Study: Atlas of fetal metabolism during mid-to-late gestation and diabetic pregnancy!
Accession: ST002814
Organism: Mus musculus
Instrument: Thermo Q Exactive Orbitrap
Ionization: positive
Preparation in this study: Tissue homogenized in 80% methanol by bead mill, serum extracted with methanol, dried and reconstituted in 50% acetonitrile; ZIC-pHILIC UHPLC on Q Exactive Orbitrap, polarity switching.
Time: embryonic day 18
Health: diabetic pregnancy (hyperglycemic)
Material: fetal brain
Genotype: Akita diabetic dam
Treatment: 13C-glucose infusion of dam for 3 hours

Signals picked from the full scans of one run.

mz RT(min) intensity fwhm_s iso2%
447.066 9.13 1.0e6 18 3
120.065 9.13 3.4e5 34 -
191.066 9.18 5.1e5 16 -
126.102 9.18 4.3e5 31 -
291.129 9.34 2.4e5 16 -
190.107 9.39 2.0e5 378 -
584.087 9.44 3.7e5 19 -
405.008 9.44 3.1e5 22 -
585.090 9.44 2.5e5 19 -
587.097 9.44 2.3e5 19 -
586.093 9.44 2.1e5 19 -
205.154 9.49 6.2e5 22 -
212.094 9.60 2.6e7 177 4
508.001 9.60 6.1e6 19 5
239.138 9.60 4.6e5 599 -
621.317 9.60 4.4e5 38 -
525.028 9.60 4.1e5 19 5
621.442 9.60 3.8e5 35 -
710.076 9.60 3.8e5 48 -
709.789 9.60 3.2e5 28 -
621.192 9.60 3.2e5 32 -
710.219 9.60 3.2e5 35 -
422.034 9.60 3.0e5 28 5
710.362 9.60 2.3e5 28 -
570.997 9.65 1.6e6 22 16
529.969 9.65 7.6e5 22 16
621.567 9.65 3.1e5 38 -
212.086 9.65 2.1e5 127 -
243.073 9.71 5.1e5 35 -
278.063 9.71 4.0e5 19 -
242.641 9.71 3.7e5 19 -
709.932 9.71 3.7e5 41 -
261.036 9.71 2.4e5 22 -
375.113 9.76 2.0e5 19 -
175.144 9.81 2.4e6 25 -
305.097 9.92 2.0e7 16 3
148.060 9.92 1.6e6 16 -
408.160 9.92 1.4e6 22 5
609.186 9.92 7.8e5 13 11
626.213 9.92 3.6e5 13 -
